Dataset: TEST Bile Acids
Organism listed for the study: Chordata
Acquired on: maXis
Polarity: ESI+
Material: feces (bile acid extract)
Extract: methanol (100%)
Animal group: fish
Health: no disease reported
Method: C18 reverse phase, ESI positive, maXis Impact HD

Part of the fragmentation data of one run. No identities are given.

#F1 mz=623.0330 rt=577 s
-----
[204.973,39]
[287.949,51]
[289.943,67]
[291.941,38]
[329.961,37]
[331.954,104]
[333.951,38]
[351.961,90]
[353.958,37]
[393.971,186]
[413.976,139]
[415.972,151]
[455.988,175]
[457.985,61]
[475.993,214]
[477.990,375]
[478.984,41]
[540.006,991]
[541.009,126]
[558.018,362]
[559.018,63]
[623.032,999]
-----

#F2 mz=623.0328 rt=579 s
-----
[125.991,41]
[287.948,41]
[289.942,60]
[290.928,46]
[291.938,38]
[331.954,106]
[333.951,41]
[351.962,75]
[353.958,46]
[373.965,43]
[393.971,204]
[395.966,44]
[413.976,146]
[415.973,129]
[455.987,196]
[457.985,65]
[475.993,240]
[477.990,373]
[478.985,36]
[540.007,999]
[541.009,108]
[558.017,332]
[623.032,908]
-----

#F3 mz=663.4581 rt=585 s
-----
[133.087,23]
[283.178,25]
[383.144,81]
[384.152,36]
[439.204,286]
[440.208,85]
[495.267,999]
[496.271,340]
[497.270,47]
[551.328,627]
[552.335,214]
[553.335,54]
[607.393,246]
[608.395,111]
[661.449,25]
[661.529,20]
-----

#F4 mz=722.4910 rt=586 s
-----
[439.203,170]
[440.208,51]
[495.266,923]
[496.269,283]
[497.276,45]
[551.329,999]
[552.331,364]
[553.336,54]
[607.392,816]
[608.394,303]
[609.396,67]
[663.454,403]
[664.456,171]
[665.461,37]
[685.436,513]
[686.442,26]
-----

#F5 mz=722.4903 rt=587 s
-----
[383.140,23]
[439.204,174]
[440.204,39]
[495.266,966]
[496.269,280]
[497.272,43]
[551.328,999]
[552.332,341]
[553.335,66]
[607.391,783]
[608.394,317]
[609.398,64]
[663.453,391]
[664.456,178]
[665.460,35]
[685.436,402]
-----

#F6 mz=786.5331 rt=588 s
-----
[123.092,40]
[124.087,999]
[125.085,167]
[184.072,57]
[439.207,80]
[495.266,315]
[496.269,105]
[551.330,511]
[552.333,175]
[553.335,66]
[607.394,403]
[608.394,125]
[609.393,37]
[663.456,200]
[664.452,67]
-----

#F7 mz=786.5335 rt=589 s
-----
[124.087,999]
[125.084,257]
[184.073,412]
[185.070,52]
[363.175,45]
[439.201,133]
[440.208,66]
[495.266,420]
[496.278,90]
[551.324,517]
[552.328,151]
[559.509,69]
[607.393,373]
[608.395,131]
[663.455,171]
[664.467,48]
[784.147,54]
-----

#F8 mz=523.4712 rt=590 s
-----
[109.103,36]
[191.997,33]
[199.073,32]
[213.040,35]
[341.263,34]
[443.871,44]
[520.329,32]
[523.470,999]
-----

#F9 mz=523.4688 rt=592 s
-----
[148.975,50]
[156.105,68]
[186.108,53]
[283.287,51]
[323.295,57]
[523.471,999]
-----

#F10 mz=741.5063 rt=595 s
-----
[147.065,40]
[219.172,93]
[220.172,45]
[279.144,40]
[383.353,45]
[634.329,41]
[741.504,999]
-----

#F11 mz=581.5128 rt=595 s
-----
[123.078,51]
[223.092,82]
[282.186,49]
[310.309,50]
[363.055,52]
[416.903,52]
[455.206,60]
[531.585,52]
[579.497,126]
[581.511,999]
-----

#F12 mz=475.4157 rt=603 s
-----
[107.050,999]
[108.056,61]
[121.066,60]
[124.085,22]
[147.084,34]
[149.061,385]
[163.113,337]
[164.117,29]
[181.163,23]
[205.120,45]
[251.040,26]
[473.346,47]
-----

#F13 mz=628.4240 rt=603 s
-----
[249.075,260]
[251.067,121]
[253.071,85]
[277.070,91]
[291.093,129]
[295.045,93]
[309.065,88]
[311.077,140]
[313.072,87]
[319.125,85]
[336.116,91]
[339.113,107]
[353.119,124]
[515.303,82]
[529.315,229]
[530.325,230]
[531.333,157]
[532.322,188]
[543.333,157]
[571.362,97]
[572.373,999]
[573.374,310]
[574.372,427]
[575.375,92]
[585.377,182]
[587.392,197]
[588.404,285]
[605.410,133]
-----

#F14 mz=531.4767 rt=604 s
-----
[107.050,999]
[108.051,47]
[111.119,39]
[121.066,144]
[147.079,186]
[149.059,610]
[149.094,38]
[150.066,44]
[163.113,468]
[164.119,85]
[179.111,47]
[189.093,82]
[203.143,110]
[204.145,54]
[205.127,127]
[205.172,42]
[207.104,37]
[217.167,34]
[219.177,168]
[515.446,90]
[516.452,101]
-----

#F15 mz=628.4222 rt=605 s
-----
[211.025,133]
[249.083,138]
[253.059,99]
[265.075,108]
[291.088,98]
[293.101,120]
[295.052,138]
[309.074,165]
[311.079,200]
[325.095,131]
[362.147,104]
[529.322,265]
[530.317,157]
[531.326,125]
[532.329,154]
[543.341,205]
[572.374,999]
[573.374,442]
[574.382,349]
[575.376,117]
[585.386,183]
[586.385,119]
[587.382,191]
[588.404,294]
[605.403,245]
[606.410,130]
[625.538,173]
[626.545,129]
-----

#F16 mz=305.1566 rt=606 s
-----
[133.098,55]
[162.064,56]
[191.112,60]
[265.107,55]
[270.065,60]
[305.155,999]
-----

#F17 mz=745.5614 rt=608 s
-----
[184.071,51]
[199.887,55]
[293.219,49]
[309.271,59]
[521.309,122]
[593.560,49]
[633.432,364]
[634.437,82]
[743.523,219]
[745.563,999]
-----

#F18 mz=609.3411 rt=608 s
-----
[123.042,58]
[137.131,48]
[143.019,55]
[215.180,55]
[266.928,55]
[277.138,50]
[282.287,61]
[283.266,55]
[357.067,55]
[437.227,48]
[607.356,48]
[607.408,84]
[609.343,999]
-----

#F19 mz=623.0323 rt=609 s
-----
[245.939,46]
[287.946,53]
[289.945,86]
[290.928,46]
[331.953,129]
[333.946,56]
[351.959,70]
[353.951,50]
[373.961,36]
[393.972,198]
[395.969,39]
[413.976,124]
[415.973,146]
[416.965,44]
[455.987,169]
[457.983,77]
[475.996,246]
[477.989,398]
[478.989,46]
[540.007,989]
[541.012,103]
[558.017,317]
[623.032,999]
-----

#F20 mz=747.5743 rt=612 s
-----
[109.104,45]
[125.097,39]
[167.011,41]
[223.065,38]
[393.963,41]
[633.432,95]
[635.451,198]
[636.462,45]
[673.583,39]
[743.518,51]
[745.510,43]
[745.558,194]
[747.576,999]
-----

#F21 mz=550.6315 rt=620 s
-----
[95.016,50]
[115.968,46]
[135.974,52]
[200.024,53]
[282.286,56]
[294.156,45]
[298.344,61]
[320.168,51]
[335.185,47]
[509.972,49]
[550.629,999]
-----

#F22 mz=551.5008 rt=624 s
-----
[169.048,56]
[258.094,62]
[282.282,57]
[283.019,76]
[298.345,150]
[318.120,54]
[347.016,54]
[488.087,66]
[551.498,999]
-----

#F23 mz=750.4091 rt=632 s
-----
[693.341,22]
[709.381,999]
[710.383,428]
[711.378,502]
[712.386,148]
[750.403,22]
-----

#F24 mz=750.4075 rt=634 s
-----
[693.353,28]
[709.381,999]
[710.385,474]
[711.380,533]
[712.385,185]
[713.377,21]
-----

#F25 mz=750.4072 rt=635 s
-----
[693.350,23]
[709.382,999]
[710.385,462]
[711.381,481]
[712.383,147]
[713.384,21]
-----

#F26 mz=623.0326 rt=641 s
-----
[269.939,51]
[274.931,54]
[287.948,79]
[289.950,121]
[290.008,43]
[290.932,45]
[291.941,45]
[309.947,45]
[331.955,113]
[351.963,60]
[353.956,57]
[372.946,38]
[373.964,64]
[393.972,293]
[395.967,79]
[413.980,138]
[415.974,149]
[416.957,45]
[455.987,211]
[457.988,58]
[475.995,196]
[477.987,375]
[540.008,999]
[541.015,137]
[558.018,295]
[559.019,43]
[621.428,101]
[623.033,817]
-----

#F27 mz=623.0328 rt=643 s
-----
[248.984,61]
[266.927,37]
[269.931,39]
[274.936,43]
[289.937,101]
[291.939,50]
[292.923,53]
[329.955,48]
[331.953,131]
[349.964,44]
[351.962,122]
[371.974,38]
[373.963,49]
[391.976,50]
[393.972,155]
[413.974,128]
[415.969,125]
[416.978,43]
[455.989,168]
[457.983,106]
[475.997,233]
[477.004,39]
[477.989,489]
[540.008,999]
[541.009,89]
[558.017,293]
[621.428,57]
[623.031,904]
-----

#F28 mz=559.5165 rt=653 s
-----
[174.998,63]
[216.030,59]
[276.879,55]
[309.164,64]
[357.066,63]
[465.097,60]
[515.030,55]
[557.348,81]
[557.430,108]
[559.517,999]
-----

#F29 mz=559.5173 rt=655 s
-----
[219.096,59]
[245.020,49]
[315.186,48]
[383.220,47]
[393.157,46]
[453.290,49]
[557.422,80]
[559.519,999]
-----

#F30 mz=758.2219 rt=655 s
-----
[149.049,145]
[167.054,433]
[168.058,117]
[225.042,329]
[239.095,635]
[240.096,187]
[241.095,147]
[281.050,228]
[282.056,98]
[283.032,92]
[285.016,89]
[299.061,999]
[300.062,381]
[301.057,242]
[342.022,99]
[344.977,91]
[355.072,300]
[356.076,155]
[359.031,688]
[360.031,222]
[361.026,116]
[415.035,330]
[416.034,217]
[429.088,130]
[430.084,113]
[503.115,148]
[504.113,111]
[505.100,105]
-----
